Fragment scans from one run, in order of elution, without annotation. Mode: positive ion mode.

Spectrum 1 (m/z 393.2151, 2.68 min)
<pre>
136.9769 / 45%
141.0672 / 45%
149.0208 / 100%
162.9743 / 56%
167.0291 / 52%
217.0778 / 60%
221.8572 / 59%
226.0839 / 58%
253.9245 / 76%
270.1017 / 45%
314.1329 / 47%
317.1030 / 45%
325.9320 / 57%
350.8835 / 45%
</pre>

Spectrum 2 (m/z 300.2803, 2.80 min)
<pre>
55.0558 / 41%
119.0928 / 40%
140.1399 / 68%
153.0507 / 40%
162.9720 / 100%
200.0733 / 46%
207.1389 / 36%
221.0824 / 36%
221.1127 / 42%
240.9824 / 73%
245.1904 / 37%
246.2261 / 38%
259.7199 / 46%
263.1246 / 36%
</pre>

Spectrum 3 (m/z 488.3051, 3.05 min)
<pre>
137.0935 / 44%
158.9670 / 42%
251.1602 / 51%
344.7812 / 40%
357.1862 / 39%
363.1960 / 42%
388.1320 / 57%
395.2588 / 47%
412.2860 / 42%
415.2698 / 38%
427.2920 / 42%
430.3006 / 57%
470.2928 / 100%
471.3018 / 68%
</pre>

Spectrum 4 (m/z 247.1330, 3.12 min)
<pre>
70.0227 / 10%
105.0706 / 7%
158.0445 / 7%
170.1198 / 8%
177.0686 / 7%
179.1085 / 9%
190.8663 / 7%
190.9680 / 7%
205.0533 / 9%
226.1050 / 10%
229.0490 / 7%
236.1013 / 7%
245.0988 / 23%
247.1292 / 100%
</pre>

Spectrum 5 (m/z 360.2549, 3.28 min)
<pre>
129.0721 / 4%
134.9973 / 4%
137.1332 / 4%
158.9621 / 4%
163.1092 / 4%
180.1342 / 51%
180.9785 / 4%
181.1218 / 16%
183.0643 / 4%
203.1033 / 100%
204.1044 / 19%
221.1183 / 4%
263.1958 / 4%
269.9319 / 4%
</pre>

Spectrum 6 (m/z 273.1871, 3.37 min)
<pre>
101.0079 / 7%
109.0658 / 7%
128.1061 / 6%
137.0610 / 11%
145.8685 / 8%
152.9450 / 7%
158.9582 / 9%
173.1000 / 7%
213.1615 / 7%
216.1465 / 9%
230.1091 / 7%
231.1727 / 21%
271.1160 / 10%
273.1845 / 100%
</pre>

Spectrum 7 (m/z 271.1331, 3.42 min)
<pre>
125.0919 / 60%
134.9988 / 56%
149.1268 / 54%
150.1396 / 63%
181.0181 / 65%
183.0676 / 75%
203.9917 / 60%
217.1191 / 56%
251.0784 / 66%
252.7242 / 100%
257.9655 / 56%
268.2180 / 63%
269.2088 / 74%
269.2458 / 89%
</pre>

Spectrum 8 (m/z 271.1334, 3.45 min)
<pre>
112.9937 / 91%
133.1008 / 83%
167.1064 / 100%
181.9834 / 90%
186.9218 / 88%
191.1029 / 83%
191.9347 / 91%
217.1454 / 91%
229.1620 / 90%
231.1881 / 79%
231.9908 / 81%
248.1163 / 84%
269.1301 / 91%
269.2588 / 81%
</pre>

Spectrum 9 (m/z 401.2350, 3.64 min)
<pre>
144.0831 / 47%
149.0539 / 39%
211.8666 / 39%
261.1207 / 45%
269.1120 / 45%
325.1497 / 38%
327.1590 / 41%
333.1768 / 50%
341.2044 / 100%
357.1980 / 37%
378.1594 / 39%
399.1694 / 43%
399.2140 / 54%
399.3029 / 61%
</pre>

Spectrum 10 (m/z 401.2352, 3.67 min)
<pre>
147.0754 / 49%
212.0000 / 43%
225.1113 / 39%
227.8986 / 40%
237.1273 / 39%
305.1332 / 50%
308.3541 / 45%
324.9060 / 42%
341.2072 / 74%
349.1603 / 40%
357.1685 / 42%
361.0493 / 50%
392.4108 / 42%
399.2093 / 100%
</pre>

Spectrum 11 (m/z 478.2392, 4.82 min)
<pre>
167.0369 / 81%
175.0642 / 100%
176.9415 / 77%
277.1101 / 89%
319.1125 / 86%
330.2187 / 95%
340.8751 / 81%
354.2360 / 84%
372.9790 / 77%
392.6823 / 84%
399.2010 / 89%
453.3079 / 83%
471.7428 / 92%
475.3029 / 88%
</pre>

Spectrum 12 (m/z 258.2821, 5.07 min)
<pre>
101.9523 / 39%
113.1461 / 43%
130.9079 / 47%
159.1178 / 41%
169.0986 / 41%
179.9593 / 39%
184.8813 / 53%
189.1654 / 39%
196.9665 / 39%
207.1767 / 39%
211.0186 / 44%
227.7662 / 53%
256.2612 / 100%
256.3013 / 79%
</pre>

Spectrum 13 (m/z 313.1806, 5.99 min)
<pre>
165.1204 / 71%
187.1043 / 71%
201.0771 / 71%
205.1165 / 74%
206.1230 / 79%
224.0091 / 71%
229.0763 / 100%
240.1494 / 81%
245.0162 / 74%
250.9461 / 74%
252.9775 / 74%
256.0129 / 73%
277.2072 / 77%
296.1948 / 84%
</pre>

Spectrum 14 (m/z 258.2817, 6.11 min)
<pre>
105.0749 / 6%
130.9673 / 5%
133.0988 / 7%
160.0760 / 6%
163.9953 / 6%
178.9145 / 7%
187.1100 / 6%
200.0683 / 6%
228.9636 / 6%
239.1431 / 6%
256.0228 / 7%
256.2703 / 8%
256.2988 / 43%
258.2777 / 100%
</pre>

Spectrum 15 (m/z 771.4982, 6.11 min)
<pre>
217.0784 / 96%
226.9447 / 86%
354.1731 / 94%
408.3120 / 94%
431.2726 / 90%
661.7021 / 80%
678.8505 / 100%
685.3741 / 78%
693.7731 / 80%
699.4044 / 78%
712.7103 / 76%
731.3372 / 78%
747.3724 / 76%
767.5464 / 80%
</pre>

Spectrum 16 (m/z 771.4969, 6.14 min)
<pre>
226.9455 / 100%
292.8956 / 42%
348.8854 / 45%
362.9202 / 59%
424.9022 / 51%
599.1987 / 34%
617.3804 / 39%
634.8757 / 35%
658.1335 / 39%
695.2681 / 34%
701.6644 / 36%
759.1661 / 48%
764.3572 / 41%
768.4401 / 39%
</pre>

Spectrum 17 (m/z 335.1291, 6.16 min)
<pre>
158.9221 / 8%
159.0350 / 6%
173.0948 / 6%
191.0260 / 6%
233.0896 / 7%
240.9335 / 6%
256.0957 / 6%
258.2767 / 9%
294.0749 / 6%
295.2050 / 10%
297.1993 / 6%
313.8760 / 7%
326.1627 / 9%
335.1246 / 100%
</pre>

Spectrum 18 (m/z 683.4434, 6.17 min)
<pre>
207.0276 / 87%
226.9467 / 85%
246.8860 / 94%
277.0946 / 83%
301.1341 / 85%
302.1020 / 85%
343.2350 / 98%
343.9175 / 98%
394.0761 / 94%
408.2190 / 100%
409.2250 / 88%
637.7731 / 83%
679.4150 / 83%
680.4323 / 98%
</pre>

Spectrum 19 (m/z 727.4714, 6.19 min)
<pre>
186.0866 / 76%
239.1604 / 71%
247.2081 / 64%
249.2118 / 71%
294.9356 / 63%
301.1432 / 81%
342.8000 / 61%
372.1687 / 61%
383.1687 / 82%
422.9713 / 63%
485.1341 / 64%
635.1957 / 100%
649.3237 / 61%
684.3419 / 64%
</pre>

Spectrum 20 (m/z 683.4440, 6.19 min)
<pre>
158.9622 / 59%
226.9739 / 79%
227.1239 / 60%
245.1502 / 61%
329.0482 / 81%
343.1390 / 61%
432.8979 / 59%
461.8359 / 63%
481.7906 / 56%
546.8229 / 56%
597.3180 / 100%
600.6797 / 67%
602.3834 / 64%
613.2964 / 63%
</pre>

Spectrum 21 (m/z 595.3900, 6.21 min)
<pre>
133.0893 / 72%
203.9120 / 48%
225.0866 / 66%
247.2028 / 62%
263.8679 / 51%
287.1430 / 55%
306.2045 / 48%
317.1122 / 100%
317.2036 / 58%
363.1962 / 63%
383.9130 / 49%
470.2354 / 63%
549.7820 / 52%
593.2538 / 49%
</pre>

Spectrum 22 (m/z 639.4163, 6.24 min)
<pre>
98.9837 / 42%
129.9871 / 53%
139.0744 / 42%
301.1401 / 100%
353.2924 / 46%
364.2512 / 44%
375.1958 / 43%
492.2523 / 47%
497.9652 / 43%
530.9427 / 56%
553.3030 / 47%
569.3022 / 48%
611.0204 / 44%
636.4661 / 59%
</pre>

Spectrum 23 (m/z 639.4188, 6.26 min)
<pre>
90.8664 / 66%
122.0387 / 63%
158.9671 / 63%
227.1116 / 80%
301.1347 / 100%
363.1923 / 66%
366.2064 / 100%
371.2320 / 64%
491.2285 / 67%
566.6251 / 64%
573.1153 / 64%
573.3536 / 64%
594.1652 / 66%
637.4341 / 66%
</pre>

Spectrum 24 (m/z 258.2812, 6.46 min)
<pre>
115.0361 / 9%
121.1040 / 9%
122.9001 / 7%
133.1009 / 7%
134.1029 / 7%
196.0904 / 7%
218.0763 / 10%
218.1234 / 7%
219.0798 / 19%
235.0941 / 7%
237.8970 / 8%
256.2603 / 16%
256.3060 / 7%
258.2780 / 100%
</pre>

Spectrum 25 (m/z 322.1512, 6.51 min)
<pre>
105.0690 / 58%
135.0785 / 22%
152.0284 / 21%
171.0602 / 100%
180.0671 / 75%
181.0746 / 32%
182.0589 / 25%
189.0715 / 23%
223.0958 / 20%
235.1973 / 21%
242.0627 / 23%
281.1215 / 20%
282.9063 / 23%
283.1184 / 44%
</pre>

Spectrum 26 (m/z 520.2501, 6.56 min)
<pre>
149.0514 / 70%
164.0689 / 83%
173.1288 / 72%
211.0619 / 74%
248.9039 / 100%
255.1346 / 85%
287.1329 / 78%
288.9164 / 85%
312.9949 / 72%
327.1913 / 70%
350.8839 / 76%
423.8475 / 94%
441.8635 / 74%
450.2705 / 70%
</pre>

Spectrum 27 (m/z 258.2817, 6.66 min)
<pre>
109.0617 / 80%
122.0982 / 76%
125.0961 / 97%
130.1098 / 81%
140.8854 / 75%
155.1113 / 85%
185.1303 / 86%
198.1274 / 76%
201.1590 / 85%
214.9106 / 76%
219.1003 / 83%
239.1498 / 100%
247.0235 / 78%
256.3059 / 81%
</pre>

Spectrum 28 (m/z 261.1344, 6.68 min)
<pre>
91.1076 / 26%
150.0470 / 30%
159.8241 / 22%
198.1106 / 24%
200.9416 / 29%
218.0498 / 23%
229.0868 / 21%
229.8103 / 22%
240.1309 / 25%
241.2672 / 22%
258.2739 / 33%
259.0718 / 40%
259.1229 / 25%
259.2794 / 100%
</pre>

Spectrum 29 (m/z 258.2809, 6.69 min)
<pre>
187.1070 / 9%
214.9164 / 11%
256.1816 / 9%
256.2581 / 12%
256.3027 / 9%
258.2771 / 100%
</pre>

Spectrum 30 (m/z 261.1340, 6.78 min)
<pre>
133.0576 / 8%
141.0914 / 13%
179.0345 / 8%
189.1615 / 10%
207.1713 / 18%
208.1781 / 8%
212.9985 / 8%
240.9341 / 9%
258.2804 / 13%
259.0776 / 8%
259.1126 / 20%
259.1389 / 8%
259.2825 / 22%
261.1309 / 100%
</pre>

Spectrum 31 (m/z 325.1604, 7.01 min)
<pre>
103.0344 / 3%
113.8671 / 3%
119.0830 / 7%
180.0636 / 3%
234.1027 / 3%
254.1725 / 3%
261.1530 / 3%
277.0891 / 4%
281.9128 / 3%
285.0595 / 4%
286.3110 / 3%
287.2931 / 3%
323.2506 / 3%
325.1557 / 100%
</pre>

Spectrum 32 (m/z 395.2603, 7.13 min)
<pre>
136.0506 / 19%
149.0931 / 21%
177.0850 / 22%
199.0674 / 22%
245.1444 / 18%
260.9314 / 22%
295.1959 / 19%
314.9140 / 22%
321.2466 / 19%
327.0804 / 19%
367.2403 / 21%
377.3272 / 19%
393.1639 / 21%
393.2080 / 100%
</pre>

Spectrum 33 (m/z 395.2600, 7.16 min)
<pre>
189.1411 / 6%
233.1507 / 7%
235.2677 / 6%
237.9250 / 6%
245.1443 / 6%
256.9632 / 7%
264.9235 / 6%
266.1105 / 10%
317.1785 / 8%
327.2208 / 8%
375.9339 / 7%
393.1665 / 7%
393.2073 / 25%
395.2542 / 100%
</pre>

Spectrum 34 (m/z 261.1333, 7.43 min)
<pre>
105.0118 / 64%
123.1168 / 47%
129.0431 / 51%
129.9831 / 58%
143.0867 / 48%
146.0709 / 67%
158.1131 / 64%
181.0321 / 47%
223.2359 / 66%
241.7969 / 56%
258.2924 / 52%
259.0768 / 76%
259.2081 / 48%
259.2798 / 100%
</pre>

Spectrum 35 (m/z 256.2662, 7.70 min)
<pre>
109.0683 / 85%
109.0995 / 91%
115.8469 / 100%
123.1103 / 74%
153.1327 / 100%
183.9089 / 81%
189.0812 / 68%
195.9144 / 87%
200.1987 / 81%
213.9263 / 89%
224.2602 / 72%
226.1389 / 77%
230.1643 / 87%
232.9263 / 89%
</pre>

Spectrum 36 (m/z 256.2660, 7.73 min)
<pre>
112.0754 / 1%
116.1038 / 1%
127.1439 / 1%
166.0688 / 1%
166.9163 / 2%
189.1574 / 1%
195.9234 / 2%
204.9738 / 2%
208.1202 / 1%
212.1189 / 2%
219.2066 / 1%
239.1434 / 1%
240.2718 / 2%
256.2620 / 100%
</pre>

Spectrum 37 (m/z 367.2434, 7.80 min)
<pre>
142.9436 / 56%
172.1135 / 54%
183.0969 / 71%
199.0588 / 60%
227.0521 / 49%
235.1087 / 49%
261.1659 / 53%
291.2286 / 60%
321.1285 / 66%
322.1316 / 56%
324.3681 / 67%
364.1618 / 58%
365.1296 / 50%
365.1790 / 100%
</pre>

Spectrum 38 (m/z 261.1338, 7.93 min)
<pre>
115.0555 / 33%
120.0792 / 27%
137.1312 / 24%
156.0923 / 27%
175.1458 / 27%
183.1267 / 24%
189.0371 / 22%
189.1630 / 34%
241.2666 / 24%
244.1669 / 24%
246.8770 / 23%
259.0665 / 39%
259.1181 / 22%
259.2823 / 100%
</pre>

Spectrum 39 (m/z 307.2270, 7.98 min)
<pre>
150.1320 / 12%
167.1010 / 12%
184.0942 / 13%
209.0222 / 12%
227.0904 / 11%
234.0838 / 13%
259.2368 / 23%
261.2166 / 12%
262.1471 / 12%
288.2353 / 15%
290.8984 / 15%
292.9251 / 14%
305.1534 / 100%
305.2440 / 29%
</pre>

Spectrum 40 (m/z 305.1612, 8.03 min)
<pre>
123.1122 / 60%
166.0125 / 81%
176.0245 / 60%
219.9647 / 63%
220.9251 / 73%
263.1996 / 60%
265.8541 / 64%
276.1251 / 58%
289.1742 / 58%
289.1979 / 57%
303.1038 / 82%
303.1412 / 100%
303.2291 / 67%
</pre>

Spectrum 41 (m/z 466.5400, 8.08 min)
<pre>
187.0610 / 6%
195.1025 / 6%
214.2578 / 7%
237.8973 / 6%
265.9611 / 6%
270.3021 / 7%
270.9766 / 6%
369.2223 / 6%
384.9947 / 8%
396.8630 / 6%
428.3429 / 6%
463.7821 / 8%
464.2733 / 6%
466.5350 / 100%
</pre>

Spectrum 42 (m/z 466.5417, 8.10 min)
<pre>
158.9649 / 41%
191.1362 / 57%
193.1558 / 56%
243.1260 / 42%
262.9155 / 44%
342.1153 / 49%
381.2082 / 62%
391.7134 / 45%
400.8100 / 45%
406.9337 / 42%
463.2849 / 67%
463.7868 / 100%
464.3163 / 80%
464.7710 / 48%
</pre>

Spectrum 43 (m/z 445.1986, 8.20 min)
<pre>
133.0800 / 35%
155.9600 / 35%
226.9508 / 66%
288.1353 / 41%
306.8838 / 32%
308.6751 / 35%
351.9395 / 34%
375.7052 / 42%
403.1433 / 35%
404.3231 / 47%
426.3710 / 35%
442.3131 / 46%
443.2555 / 100%
443.3180 / 51%
</pre>

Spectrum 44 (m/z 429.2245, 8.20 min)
<pre>
88.8946 / 83%
178.0578 / 85%
192.9036 / 87%
193.0751 / 90%
202.0800 / 87%
224.0982 / 90%
225.0885 / 85%
226.9496 / 85%
232.0990 / 90%
264.1685 / 87%
302.1652 / 100%
335.1556 / 87%
385.1974 / 88%
415.0549 / 92%
</pre>

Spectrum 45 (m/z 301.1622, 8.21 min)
<pre>
51.0084 / 12%
79.0748 / 12%
105.0673 / 28%
115.0516 / 16%
135.1129 / 13%
145.0640 / 19%
179.0869 / 18%
194.0636 / 12%
195.0886 / 14%
208.0878 / 24%
223.1106 / 100%
224.1130 / 46%
243.8739 / 16%
299.1062 / 16%
</pre>

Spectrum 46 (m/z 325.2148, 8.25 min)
<pre>
132.0902 / 57%
135.1107 / 54%
143.0291 / 79%
149.1268 / 52%
177.1085 / 49%
190.1631 / 49%
212.1622 / 49%
224.0836 / 49%
251.1390 / 100%
271.2057 / 48%
277.2171 / 62%
277.7940 / 48%
281.1772 / 51%
323.1375 / 92%
</pre>

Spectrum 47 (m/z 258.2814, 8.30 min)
<pre>
121.1042 / 8%
142.1262 / 7%
158.9223 / 7%
177.1352 / 6%
189.7821 / 5%
193.1558 / 7%
198.9382 / 6%
204.0318 / 6%
210.2477 / 5%
217.9061 / 6%
239.1453 / 6%
256.1168 / 5%
256.2634 / 7%
258.2776 / 100%
</pre>

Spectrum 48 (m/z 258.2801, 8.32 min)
<pre>
111.0834 / 5%
129.9832 / 6%
143.0273 / 5%
156.8843 / 5%
165.1626 / 6%
171.9791 / 5%
177.0800 / 6%
235.0972 / 5%
235.8638 / 5%
256.2624 / 16%
256.2984 / 5%
258.2777 / 100%
</pre>

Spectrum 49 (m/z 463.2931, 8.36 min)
<pre>
109.0974 / 88%
177.1197 / 81%
200.1278 / 79%
215.8314 / 63%
235.1033 / 100%
257.9408 / 65%
289.2898 / 65%
305.1687 / 81%
339.1883 / 72%
351.8329 / 65%
373.2227 / 88%
417.8593 / 96%
419.8390 / 89%
460.7986 / 74%
</pre>

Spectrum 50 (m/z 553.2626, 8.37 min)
<pre>
142.0648 / 5%
226.9445 / 5%
277.1053 / 5%
288.9309 / 5%
294.2088 / 5%
332.9090 / 5%
336.2546 / 5%
340.8396 / 5%
419.8877 / 5%
495.8377 / 5%
508.8139 / 5%
509.2316 / 5%
551.3543 / 26%
553.2546 / 100%
</pre>

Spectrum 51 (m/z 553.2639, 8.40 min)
<pre>
205.8810 / 2%
213.7773 / 3%
226.9522 / 3%
238.9082 / 2%
257.9050 / 2%
264.1302 / 2%
290.0648 / 2%
509.3294 / 2%
519.4861 / 2%
520.3211 / 2%
521.3022 / 2%
550.6285 / 2%
551.3562 / 13%
553.2559 / 100%
</pre>

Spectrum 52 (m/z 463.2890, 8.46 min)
<pre>
202.0152 / 79%
210.0973 / 49%
215.9506 / 54%
231.0884 / 49%
242.2784 / 100%
256.1785 / 51%
280.8343 / 57%
330.0309 / 44%
375.8484 / 54%
389.2234 / 67%
394.0207 / 47%
445.2800 / 47%
461.1646 / 47%
461.2586 / 49%
</pre>

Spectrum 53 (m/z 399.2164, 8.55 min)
<pre>
157.1359 / 100%
</pre>

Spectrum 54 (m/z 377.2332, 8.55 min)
<pre>
100.0718 / 5%
120.0831 / 5%
156.1356 / 100%
157.1397 / 13%
158.9644 / 7%
177.0102 / 6%
238.1729 / 6%
243.9444 / 6%
375.1324 / 5%
375.2344 / 3%
</pre>

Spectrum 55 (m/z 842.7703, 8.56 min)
<pre>
220.9184 / 8%
226.9519 / 14%
265.0910 / 10%
300.1396 / 8%
306.9708 / 9%
344.8955 / 9%
383.1056 / 8%
399.2104 / 17%
466.5286 / 100%
467.5358 / 49%
471.2064 / 9%
509.0405 / 9%
701.1295 / 8%
839.4904 / 8%
</pre>

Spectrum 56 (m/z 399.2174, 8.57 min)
<pre>
156.1358 / 100%
</pre>

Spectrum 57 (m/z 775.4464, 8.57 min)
<pre>
243.0687 / 1%
399.2092 / 100%
400.2116 / 19%
401.2052 / 10%
402.2049 / 2%
</pre>

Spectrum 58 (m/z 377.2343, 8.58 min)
<pre>
62.0729 / 4%
85.8788 / 5%
90.9746 / 4%
95.0980 / 4%
156.1360 / 100%
157.1394 / 36%
158.1419 / 4%
169.7876 / 3%
242.9176 / 6%
275.1628 / 3%
277.1340 / 4%
301.2132 / 4%
373.2250 / 4%
375.2376 / 6%
</pre>

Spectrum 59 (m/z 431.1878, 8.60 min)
<pre>
136.0727 / 7%
150.0862 / 6%
157.0810 / 7%
158.9624 / 10%
180.1359 / 8%
226.9487 / 34%
246.2269 / 6%
297.1448 / 6%
352.1907 / 7%
362.9378 / 7%
369.7887 / 7%
429.1542 / 7%
429.2092 / 8%
431.1824 / 100%
</pre>

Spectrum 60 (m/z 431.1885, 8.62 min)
<pre>
129.0364 / 8%
138.9882 / 6%
149.0180 / 7%
157.0838 / 8%
226.9534 / 13%
243.0690 / 6%
250.0901 / 7%
294.9605 / 7%
325.2657 / 7%
365.9110 / 6%
415.3407 / 7%
429.2362 / 9%
429.3138 / 9%
431.1824 / 100%
</pre>

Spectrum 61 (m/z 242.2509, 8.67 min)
<pre>
113.0574 / 50%
123.1166 / 38%
135.9033 / 40%
145.0933 / 42%
151.0729 / 52%
168.1762 / 41%
169.0808 / 47%
173.0558 / 62%
203.8840 / 47%
217.9737 / 60%
218.8591 / 42%
224.2339 / 100%
240.1683 / 43%
</pre>

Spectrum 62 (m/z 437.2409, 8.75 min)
<pre>
146.0944 / 62%
184.8772 / 71%
205.1502 / 61%
207.0961 / 62%
291.9725 / 65%
300.8472 / 61%
320.8677 / 71%
348.8548 / 74%
361.2680 / 62%
369.2368 / 71%
378.3681 / 69%
405.2362 / 82%
435.2694 / 62%
435.3121 / 100%
</pre>

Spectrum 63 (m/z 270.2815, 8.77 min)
<pre>
119.0824 / 100%
128.9526 / 67%
129.9830 / 67%
155.1091 / 67%
158.9600 / 67%
160.1768 / 77%
193.1116 / 65%
203.0665 / 80%
223.1971 / 68%
224.2092 / 73%
225.8962 / 72%
230.8680 / 78%
243.0982 / 75%
268.3034 / 75%
</pre>

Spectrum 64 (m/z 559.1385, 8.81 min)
<pre>
140.0624 / 7%
163.0689 / 9%
255.2273 / 7%
292.2589 / 14%
301.2084 / 100%
302.2116 / 10%
320.1986 / 6%
347.2441 / 7%
371.2176 / 7%
373.0798 / 7%
525.8111 / 7%
557.3223 / 7%
557.3552 / 7%
559.1353 / 29%
</pre>

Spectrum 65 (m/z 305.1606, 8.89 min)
<pre>
97.0530 / 6%
156.8841 / 6%
164.0184 / 6%
210.0026 / 5%
223.9768 / 6%
227.1394 / 5%
229.1686 / 6%
242.1403 / 6%
259.1951 / 6%
276.7275 / 7%
286.2743 / 7%
303.1055 / 10%
303.1432 / 12%
305.1565 / 100%
</pre>

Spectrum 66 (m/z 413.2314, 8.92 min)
<pre>
91.0584 / 2%
300.1787 / 2%
303.8902 / 2%
323.1544 / 3%
343.9292 / 2%
352.1871 / 2%
365.8039 / 2%
371.2101 / 2%
375.2937 / 2%
411.2144 / 3%
411.2314 / 3%
411.2727 / 2%
411.3008 / 5%
413.2264 / 100%
</pre>

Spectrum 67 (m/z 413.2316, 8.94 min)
<pre>
153.0856 / 59%
156.1345 / 66%
160.9586 / 55%
183.1132 / 83%
276.8002 / 78%
277.9139 / 58%
281.8997 / 61%
302.1369 / 58%
333.2100 / 62%
341.2067 / 79%
361.3105 / 57%
403.7361 / 61%
411.3018 / 100%
411.4349 / 58%
</pre>

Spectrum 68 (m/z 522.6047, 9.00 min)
<pre>
133.0802 / 66%
155.1856 / 100%
217.1015 / 65%
252.8856 / 60%
270.3236 / 63%
284.3271 / 63%
340.4051 / 58%
421.2129 / 77%
446.1202 / 68%
457.2831 / 66%
473.8419 / 58%
485.2742 / 68%
485.7917 / 68%
519.1680 / 62%
</pre>

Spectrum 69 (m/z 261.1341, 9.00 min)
<pre>
132.1336 / 77%
160.0808 / 79%
183.2125 / 68%
241.1837 / 68%
243.2094 / 100%
259.0796 / 61%
259.1335 / 84%
259.2841 / 79%
</pre>

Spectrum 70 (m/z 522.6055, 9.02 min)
<pre>
184.8899 / 48%
252.8696 / 44%
270.3119 / 100%
320.8577 / 41%
379.4149 / 46%
384.2530 / 46%
390.9574 / 42%
453.0377 / 46%
490.8107 / 61%
496.4931 / 41%
519.3229 / 54%
</pre>

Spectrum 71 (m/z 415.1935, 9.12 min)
<pre>
99.0215 / 2%
116.0519 / 4%
172.1130 / 8%
174.1123 / 3%
177.1112 / 2%
212.1187 / 2%
243.0734 / 2%
271.1631 / 2%
313.0796 / 2%
353.2555 / 2%
355.2542 / 3%
413.2628 / 2%
413.2929 / 2%
415.1874 / 100%
</pre>

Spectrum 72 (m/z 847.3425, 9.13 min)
<pre>
116.0524 / 5%
156.1369 / 12%
172.1133 / 17%
188.1048 / 4%
226.9491 / 5%
352.1075 / 10%
354.0985 / 10%
397.1548 / 4%
455.1263 / 100%
456.1281 / 13%
457.1244 / 51%
458.1275 / 9%
459.1207 / 9%
471.1082 / 8%
</pre>

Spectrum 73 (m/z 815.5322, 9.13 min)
<pre>
116.0523 / 11%
172.1122 / 12%
287.1263 / 11%
300.1316 / 9%
336.9183 / 9%
409.8331 / 10%
415.1874 / 100%
416.1889 / 32%
417.1802 / 15%
418.1849 / 18%
422.2308 / 10%
423.3542 / 9%
676.8234 / 9%
811.4127 / 9%
</pre>

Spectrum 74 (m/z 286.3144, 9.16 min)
<pre>
114.9081 / 52%
129.9829 / 37%
147.1141 / 39%
165.1621 / 44%
220.9309 / 37%
269.1547 / 37%
284.2951 / 100%
284.3477 / 35%
</pre>

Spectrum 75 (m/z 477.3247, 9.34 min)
<pre>
226.9509 / 62%
269.0795 / 41%
272.9457 / 45%
354.2214 / 40%
373.7101 / 40%
417.3004 / 85%
418.3044 / 68%
439.3113 / 42%
459.2778 / 100%
459.3756 / 57%
474.6572 / 49%
475.2992 / 47%
475.3373 / 59%
475.7505 / 39%
</pre>

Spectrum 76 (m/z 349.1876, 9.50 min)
<pre>
183.0643 / 100%
268.9714 / 80%
276.2402 / 75%
278.9927 / 75%
304.0802 / 76%
319.2157 / 75%
347.0876 / 90%
347.3208 / 69%
</pre>

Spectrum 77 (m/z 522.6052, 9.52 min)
<pre>
184.8895 / 54%
238.9051 / 43%
276.1149 / 48%
303.1546 / 45%
306.8914 / 42%
320.8603 / 100%
322.1565 / 50%
330.7401 / 48%
334.0859 / 46%
373.1218 / 47%
436.7704 / 49%
485.2747 / 50%
509.4236 / 50%
520.4923 / 69%
</pre>

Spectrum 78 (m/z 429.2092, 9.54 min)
<pre>
158.9613 / 16%
172.1148 / 23%
180.9083 / 8%
195.0882 / 11%
211.1544 / 8%
218.1020 / 100%
219.1001 / 20%
220.0980 / 8%
226.9508 / 58%
258.0741 / 9%
386.2212 / 8%
415.2741 / 10%
427.2709 / 14%
427.3078 / 23%
</pre>

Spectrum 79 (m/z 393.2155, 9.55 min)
<pre>
106.0112 / 75%
149.0223 / 82%
260.9179 / 100%
325.2321 / 90%
334.3147 / 71%
362.2145 / 88%
391.2205 / 88%
391.2520 / 80%
</pre>

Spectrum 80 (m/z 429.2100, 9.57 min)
<pre>
116.0497 / 7%
158.9626 / 4%
172.1134 / 9%
218.1018 / 100%
219.1049 / 18%
220.0950 / 19%
226.9505 / 28%
256.0829 / 5%
259.0727 / 4%
334.6569 / 4%
383.0750 / 4%
386.2330 / 4%
425.2583 / 3%
427.3376 / 5%
</pre>

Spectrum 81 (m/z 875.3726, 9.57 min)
<pre>
156.1356 / 75%
172.1135 / 17%
226.9487 / 13%
423.1505 / 43%
424.1555 / 20%
425.1503 / 25%
441.1641 / 16%
466.5319 / 100%
467.5342 / 40%
468.5376 / 16%
469.1435 / 56%
470.1404 / 26%
471.1355 / 49%
472.1401 / 14%
</pre>

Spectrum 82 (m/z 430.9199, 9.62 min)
<pre>
123.1164 / 12%
133.0940 / 12%
158.9629 / 18%
218.0989 / 15%
226.9494 / 100%
262.9539 / 10%
311.2966 / 17%
389.2587 / 10%
408.7740 / 10%
426.3592 / 10%
429.2021 / 11%
429.2448 / 24%
429.2758 / 19%
429.3135 / 48%
</pre>

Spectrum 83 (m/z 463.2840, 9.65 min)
<pre>
156.1386 / 81%
178.9887 / 74%
270.3181 / 83%
283.2575 / 74%
292.9052 / 69%
389.2154 / 69%
389.3293 / 69%
428.7212 / 74%
452.3001 / 100%
460.2411 / 71%
460.2711 / 76%
460.7499 / 72%
461.2242 / 93%
461.2621 / 93%
</pre>

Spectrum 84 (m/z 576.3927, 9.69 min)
<pre>
158.9649 / 65%
211.0969 / 71%
226.9542 / 80%
243.9265 / 79%
265.9578 / 79%
276.1448 / 73%
287.1638 / 62%
290.1836 / 62%
304.9803 / 73%
468.3133 / 73%
507.7990 / 80%
565.9064 / 71%
566.9059 / 100%
573.9602 / 80%
</pre>

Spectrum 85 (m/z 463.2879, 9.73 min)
<pre>
219.0941 / 83%
264.8676 / 72%
275.0505 / 65%
294.9283 / 74%
300.0536 / 74%
369.3438 / 100%
385.1655 / 74%
393.2157 / 94%
395.0876 / 70%
419.4456 / 67%
428.2273 / 82%
428.5066 / 72%
429.3062 / 74%
461.1640 / 80%
</pre>

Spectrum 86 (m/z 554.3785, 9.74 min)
<pre>
147.0751 / 25%
210.1086 / 26%
297.2332 / 33%
352.8979 / 35%
380.2868 / 27%
383.0359 / 27%
478.8458 / 25%
543.8753 / 24%
544.8832 / 27%
551.3544 / 100%
551.8431 / 65%
551.8782 / 52%
552.3535 / 98%
552.8447 / 26%
</pre>

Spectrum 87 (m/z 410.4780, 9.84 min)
<pre>
146.9113 / 52%
220.9278 / 49%
255.0036 / 44%
277.9070 / 54%
281.8226 / 46%
323.2276 / 55%
330.2444 / 100%
344.9370 / 53%
353.3005 / 45%
368.0641 / 70%
386.8751 / 52%
388.3955 / 45%
407.1863 / 66%
408.1872 / 56%
</pre>

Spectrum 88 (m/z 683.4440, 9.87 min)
<pre>
226.9504 / 6%
268.2614 / 7%
292.1845 / 9%
314.8474 / 7%
330.1657 / 7%
366.1470 / 8%
405.7549 / 7%
464.2700 / 8%
466.5285 / 7%
545.1606 / 6%
597.3108 / 6%
649.4120 / 8%
665.3331 / 6%
683.4341 / 100%
</pre>

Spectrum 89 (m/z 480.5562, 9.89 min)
<pre>
188.0234 / 5%
190.1362 / 6%
232.1249 / 5%
299.7858 / 6%
346.0550 / 6%
367.9732 / 5%
411.7340 / 6%
460.3625 / 5%
477.2759 / 6%
477.3163 / 7%
478.3187 / 4%
478.5378 / 5%
478.7516 / 8%
480.5493 / 100%
</pre>

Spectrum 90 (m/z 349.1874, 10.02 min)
<pre>
119.0843 / 10%
161.0922 / 9%
195.0244 / 11%
197.8558 / 9%
208.2665 / 8%
257.2979 / 8%
288.1627 / 12%
347.1286 / 13%
347.2918 / 10%
349.1827 / 100%
</pre>

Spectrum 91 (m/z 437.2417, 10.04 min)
<pre>
135.1130 / 49%
169.1038 / 67%
184.8859 / 98%
301.1581 / 51%
307.1317 / 64%
315.1819 / 58%
333.8164 / 71%
381.3047 / 56%
419.2871 / 52%
434.3359 / 52%
435.2157 / 100%
435.2448 / 47%
435.3100 / 96%
435.3943 / 58%
</pre>

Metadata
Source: Cyanobacteria
MS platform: maXis
Preparation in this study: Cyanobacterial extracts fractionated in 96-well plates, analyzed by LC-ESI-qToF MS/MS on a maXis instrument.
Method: LC-ESI-qToF MS/MS, maXis
Title: Cyanobacteria
